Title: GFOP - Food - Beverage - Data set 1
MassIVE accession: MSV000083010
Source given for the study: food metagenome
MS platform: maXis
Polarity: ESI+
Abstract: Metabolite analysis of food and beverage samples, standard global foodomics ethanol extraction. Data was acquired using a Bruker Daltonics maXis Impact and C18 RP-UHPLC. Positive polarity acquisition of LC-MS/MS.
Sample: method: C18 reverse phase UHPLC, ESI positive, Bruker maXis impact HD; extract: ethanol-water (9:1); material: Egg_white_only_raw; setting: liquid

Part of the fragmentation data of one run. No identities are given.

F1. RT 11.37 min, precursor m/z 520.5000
252.2629 15
253.2718 4
264.2631 100
265.2652 20
266.2720 3
282.2742 17
283.2762 4

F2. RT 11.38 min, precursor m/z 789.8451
184.0670 9
560.4874 30
561.4946 16
787.6320 7
789.8520 100

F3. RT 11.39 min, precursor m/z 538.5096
252.2624 10
264.2631 100
265.2673 21
282.2729 21
283.2761 4

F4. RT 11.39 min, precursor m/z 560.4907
559.4106 8
559.5077 44
560.4922 100

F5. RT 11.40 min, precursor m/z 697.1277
560.4938 8
561.5021 4
697.1249 100

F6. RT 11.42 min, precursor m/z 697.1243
696.7903 94
697.1265 100
697.4623 64

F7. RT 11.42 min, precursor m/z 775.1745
184.0704 5
707.3989 8
775.1732 100

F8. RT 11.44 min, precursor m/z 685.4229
423.2001 3
629.3627 12
630.3594 4
682.1133 21
682.4521 26
682.7846 26
683.1194 4
683.4587 6
685.4230 100

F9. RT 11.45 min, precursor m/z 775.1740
184.0728 14
264.2645 4
775.1725 100

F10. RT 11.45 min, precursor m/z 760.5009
184.0691 9
760.4989 100

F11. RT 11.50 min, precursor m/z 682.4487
678.9360 6
680.4642 4
682.4498 100

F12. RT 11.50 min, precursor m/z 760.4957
184.0682 3
760.4987 100

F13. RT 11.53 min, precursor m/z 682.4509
681.9398 3
682.1158 69
682.4518 100
682.7854 60
682.9418 3

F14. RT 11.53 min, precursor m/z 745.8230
184.0670 3
745.8226 100

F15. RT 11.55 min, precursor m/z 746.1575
690.5655 6
746.1558 100

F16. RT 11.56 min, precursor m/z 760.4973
689.5615 6
760.4952 100

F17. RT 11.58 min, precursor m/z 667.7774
666.7527 19
667.0907 28
667.4391 91
667.5593 4
667.7754 100
668.1105 68

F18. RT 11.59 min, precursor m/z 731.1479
727.4495 4
731.1464 100

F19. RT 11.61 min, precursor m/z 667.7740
666.7555 20
667.0911 17
667.4395 85
667.5188 3
667.7740 100
667.9088 2
668.1078 62

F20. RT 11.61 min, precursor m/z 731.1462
730.8151 80
731.1487 100
731.3997 4
731.4796 64

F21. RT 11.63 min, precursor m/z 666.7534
664.4838 15
666.7570 100

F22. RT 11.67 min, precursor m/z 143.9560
62.9298 39
64.9259 9
108.9422 3
121.9634 100
122.9644 5
123.9593 12
131.9588 34
133.9585 6

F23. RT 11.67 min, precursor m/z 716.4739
447.2947 6
716.4707 100

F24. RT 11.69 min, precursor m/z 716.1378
715.5702 5
716.1370 88
716.4742 100

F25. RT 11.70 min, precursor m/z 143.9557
62.9292 30
64.9273 10
103.9534 3
121.9641 100
123.9637 6
131.9582 24

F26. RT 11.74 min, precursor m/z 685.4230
682.4453 1
685.4240 100

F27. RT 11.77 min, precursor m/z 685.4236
685.4235 100

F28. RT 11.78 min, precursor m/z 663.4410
383.1360 6
439.1960 33
440.1942 10
495.2583 100
496.2603 37
497.2595 4
551.3215 80
552.3218 34
553.3224 5
607.3813 53
608.3839 24
609.3943 5
663.4417 21

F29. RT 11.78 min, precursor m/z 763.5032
101.0692 100
102.0718 5

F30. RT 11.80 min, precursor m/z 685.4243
685.4242 100

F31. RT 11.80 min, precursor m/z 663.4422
383.1324 6
439.1973 31
440.2005 12
495.2572 100
496.2611 38
497.2643 6
551.3193 69
552.3237 30
553.3286 6
607.3797 47
608.3854 19
609.3832 4
663.4481 14

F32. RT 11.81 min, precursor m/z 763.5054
101.0693 100
102.0731 4

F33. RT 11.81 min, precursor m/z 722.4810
495.2574 11
496.2609 3
551.3183 11
552.3210 5
607.3804 12
608.3851 4
663.4423 8
664.4464 4
685.4241 100
686.4283 24

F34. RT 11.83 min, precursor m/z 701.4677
701.1105 5
701.4662 87
701.7975 100

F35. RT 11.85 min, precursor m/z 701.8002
701.4634 59
701.7988 100
702.1338 47

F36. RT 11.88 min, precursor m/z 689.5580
71.0866 3
127.1075 3
383.3079 3
411.3411 8
433.3193 9
439.3692 8
440.3708 3
461.3524 5
467.4072 5
517.4134 4
523.4685 3
686.1037 14
686.4347 27
686.7861 66
687.1244 63
687.4509 45
687.7901 18
689.5566 100

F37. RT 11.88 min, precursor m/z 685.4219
411.3439 14
461.3495 9
523.4653 9
685.4263 100

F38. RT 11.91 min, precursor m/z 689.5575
383.3138 4
411.3414 15
433.3216 7
439.3658 6
461.3548 3
523.4617 8
545.4415 3
551.4895 4
685.9338 4
686.0980 8
686.4276 24
686.7867 73
687.1213 100
687.4581 55
687.7901 32
689.5573 96

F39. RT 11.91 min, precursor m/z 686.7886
411.3386 13
412.3439 5
433.3296 6
495.4352 5
686.7882 100

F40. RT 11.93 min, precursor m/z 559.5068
559.4048 1
559.5084 100

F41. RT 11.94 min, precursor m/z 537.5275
281.2910 13
282.2745 100
283.2764 16
299.3005 19
300.3024 6
537.5308 4

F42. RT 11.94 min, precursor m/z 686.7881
383.3050 5
411.3391 16
433.3215 7
523.4700 8
616.4873 6
686.7911 100

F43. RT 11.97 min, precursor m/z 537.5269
281.2904 16
282.2743 100
283.2776 20
299.3006 22
300.3037 4
537.5228 3

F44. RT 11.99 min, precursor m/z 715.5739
411.3462 9
412.3545 6
437.3538 5
459.3324 5
715.5745 100

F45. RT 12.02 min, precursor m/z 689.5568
239.2330 3
383.3092 5
405.2929 3
411.3434 15
412.3410 6
433.3191 9
551.4946 11
552.4978 2
573.4734 6
686.4333 6
686.7930 27
687.1290 42
687.4584 32
687.7958 16
689.5601 100

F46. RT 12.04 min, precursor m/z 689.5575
239.2344 3
383.3148 3
411.3403 12
412.3405 5
433.3192 12
551.4933 12
552.4973 3
573.4739 6
686.4282 2
686.7889 18
687.1241 25
687.4583 24
687.7919 5
689.5604 100

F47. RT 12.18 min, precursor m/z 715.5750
411.3299 8
433.3167 9
437.3551 15
459.3416 5
577.5231 7
578.5096 5
599.4940 4
715.5742 100

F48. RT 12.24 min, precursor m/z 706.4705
705.4531 5
705.4872 7
705.7861 10
706.1385 100
706.4738 80
706.8102 83

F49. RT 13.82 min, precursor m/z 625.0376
477.9894 4
540.0058 11
558.0171 4
622.0292 100
623.0320 18
